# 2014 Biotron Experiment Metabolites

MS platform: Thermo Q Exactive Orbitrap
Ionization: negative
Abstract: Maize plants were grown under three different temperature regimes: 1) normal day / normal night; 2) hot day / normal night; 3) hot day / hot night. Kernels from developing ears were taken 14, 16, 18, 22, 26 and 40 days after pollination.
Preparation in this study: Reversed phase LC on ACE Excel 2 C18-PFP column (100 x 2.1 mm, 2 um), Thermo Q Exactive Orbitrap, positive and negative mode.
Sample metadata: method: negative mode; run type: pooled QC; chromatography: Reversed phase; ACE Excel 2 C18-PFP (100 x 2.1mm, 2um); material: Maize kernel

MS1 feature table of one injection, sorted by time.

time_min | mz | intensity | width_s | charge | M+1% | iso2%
15.88 | 106.041 | 1.1e5 | 1 | - | - | -
15.88 | 112.960 | 2.4e4 | 1 | - | - | -
15.89 | 100.961 | 1.1e5 | 2 | - | - | -
15.89 | 113.110 | 2.4e4 | 12 | - | - | -
15.90 | 112.860 | 1.6e4 | 12 | - | - | -
15.90 | 841.551 | 2.5e4 | 20 | - | - | -
15.91 | 113.011 | 2.7e4 | 3 | - | - | -
15.91 | 119.035 | 1.6e4 | 29 | - | - | -
15.93 | 813.529 | 1.5e5 | 30 | 1 | 51 | -
15.93 | 144.977 | 8.0e4 | 4 | - | - | -
15.93 | 271.227 | 2.8e4 | 38 | - | - | -
15.93 | 562.897 | 2.7e4 | 39 | - | - | -
15.93 | 385.939 | 2.7e4 | 19 | - | - | -
15.93 | 100.961 | 1.1e5 | 2 | - | - | -
15.93 | 893.553 | 8.0e4 | 26 | - | - | -
15.94 | 908.560 | 3.3e4 | 6 | - | - | -
15.94 | 975.627 | 1.6e4 | 8 | 1 | 55 | -
15.95 | 840.548 | 4.0e4 | 25 | - | - | -
15.96 | 599.077 | 2.9e4 | 5 | 1 | 35 | -
15.96 | 142.982 | 1.7e5 | 6 | - | - | -
15.97 | 100.961 | 1.1e5 | 10 | - | - | -
15.97 | 909.561 | 1.7e4 | 5 | - | - | -
15.97 | 173.082 | 1.6e4 | 5 | - | - | -
15.98 | 816.531 | 3.7e4 | 29 | - | - | -
15.98 | 408.043 | 1.6e4 | 11 | - | - | -
15.99 | 113.017 | 4.4e4 | 6 | - | - | -
15.99 | 143.035 | 1.9e4 | 9 | - | - | -
16.00 | 656.885 | 1.6e4 | 6 | - | - | -
16.00 | 959.534 | 6.9e4 | 30 | - | - | -
16.00 | 426.923 | 3.8e4 | 59 | - | - | -
16.00 | 112.959 | 2.2e4 | 5 | - | - | -
16.00 | 961.538 | 1.5e4 | 18 | - | - | -
16.01 | 815.529 | 5.8e4 | 31 | - | - | -
16.01 | 777.555 | 1.7e4 | 1 | - | - | -
16.02 | 346.974 | 1.6e4 | 2 | - | - | -
16.03 | 356.186 | 1.6e5 | 6 | 1 | 24 | -
16.03 | 494.911 | 3.5e4 | 50 | - | - | -
16.03 | 778.562 | 1.5e4 | 2 | - | - | -
16.03 | 292.986 | 1.9e4 | 4 | - | - | -
16.04 | 112.960 | 2.2e4 | 3 | - | - | -
16.04 | 264.934 | 1.7e4 | 11 | - | - | -
16.05 | 867.583 | 2.3e4 | 19 | - | - | -
16.06 | 142.982 | 1.7e5 | 4 | - | - | -
16.06 | 144.977 | 9.2e4 | 12 | - | - | -
16.06 | 960.536 | 3.6e4 | 28 | - | - | -
16.06 | 113.110 | 2.8e4 | 4 | - | - | -
16.06 | 429.303 | 2.5e4 | 19 | - | - | -
16.07 | 630.885 | 2.3e4 | 45 | - | - | -
16.09 | 318.952 | 2.1e4 | 26 | - | - | -
16.10 | 112.999 | 1.8e5 | 3 | - | - | -
16.10 | 112.960 | 2.5e4 | 9 | - | - | -
16.11 | 142.982 | 1.7e5 | 2 | - | - | -
16.12 | 100.961 | 1.1e5 | 4 | - | - | -
16.12 | 90.981 | 2.1e4 | 12 | - | - | -
16.12 | 142.996 | 6.1e4 | 60 | - | - | -
16.12 | 100.933 | 6.0e4 | 127 | - | - | -
16.12 | 333.256 | 1.6e4 | 4 | - | - | -
16.13 | 113.017 | 4.4e4 | 9 | - | - | -
16.14 | 142.982 | 1.7e5 | 2 | - | - | -
16.14 | 113.012 | 2.2e4 | 7 | - | - | -
16.14 | 173.082 | 1.8e4 | 6 | - | - | -
16.14 | 145.087 | 1.7e4 | 6 | - | - | -
16.15 | 98.955 | 1.0e5 | 4 | - | - | -
16.15 | 457.184 | 3.0e4 | 9 | 1 | 41 | -
16.15 | 617.029 | 2.3e4 | 6 | - | - | -
16.15 | 619.026 | 2.0e4 | 5 | - | - | -
16.16 | 142.982 | 1.8e5 | 5 | - | - | -
16.17 | 113.019 | 1.7e4 | 2 | - | - | -
16.17 | 100.961 | 1.1e5 | 6 | - | - | -
16.17 | 112.953 | 4.2e4 | 5 | - | - | -
16.18 | 182.046 | 1.6e4 | 6 | - | - | -
16.20 | 91.026 | 2.1e4 | 9 | - | - | -
16.23 | 113.018 | 4.5e4 | 2 | - | - | -
16.23 | 788.581 | 2.1e4 | 13 | - | - | -
16.23 | 408.042 | 1.7e4 | 7 | - | - | -
16.24 | 142.982 | 1.8e5 | 2 | - | - | -
16.24 | 113.010 | 2.5e4 | 10 | - | - | -
16.24 | 768.555 | 1.6e4 | 16 | - | - | -
16.25 | 112.954 | 4.5e4 | 5 | - | - | -
16.25 | 90.980 | 2.1e4 | 5 | - | - | -
16.25 | 253.217 | 1.9e4 | 5 | - | - | -
16.25 | 603.166 | 1.7e4 | 9 | - | - | -
16.26 | 91.026 | 2.2e4 | 17 | - | - | -
16.27 | 126.905 | 5.5e4 | 220 | - | - | -
16.27 | 475.208 | 1.8e4 | 9 | - | - | -
16.28 | 100.961 | 1.1e5 | 5 | - | - | -
16.28 | 142.051 | 2.1e4 | 47 | - | - | -
16.29 | 112.961 | 2.1e4 | 15 | - | - | -
16.31 | 113.017 | 4.5e4 | 8 | - | - | -
16.31 | 894.548 | 8.1e4 | 117 | - | - | -
16.32 | 142.982 | 1.8e5 | 1 | - | - | -
16.32 | 96.009 | 1.5e4 | 6 | - | - | -
16.34 | 122.976 | 2.1e4 | 68 | - | - | -
16.35 | 329.233 | 1.8e4 | 22 | - | - | -
16.36 | 100.961 | 1.1e5 | 5 | - | - | -
16.36 | 895.551 | 4.2e4 | 113 | - | - | -
16.37 | 818.591 | 1.5e4 | 7 | - | - | -
16.38 | 142.982 | 1.8e5 | 3 | - | - | -
16.39 | 962.536 | 3.2e4 | 93 | - | - | -
16.40 | 279.233 | 2.0e4 | 5 | - | - | -
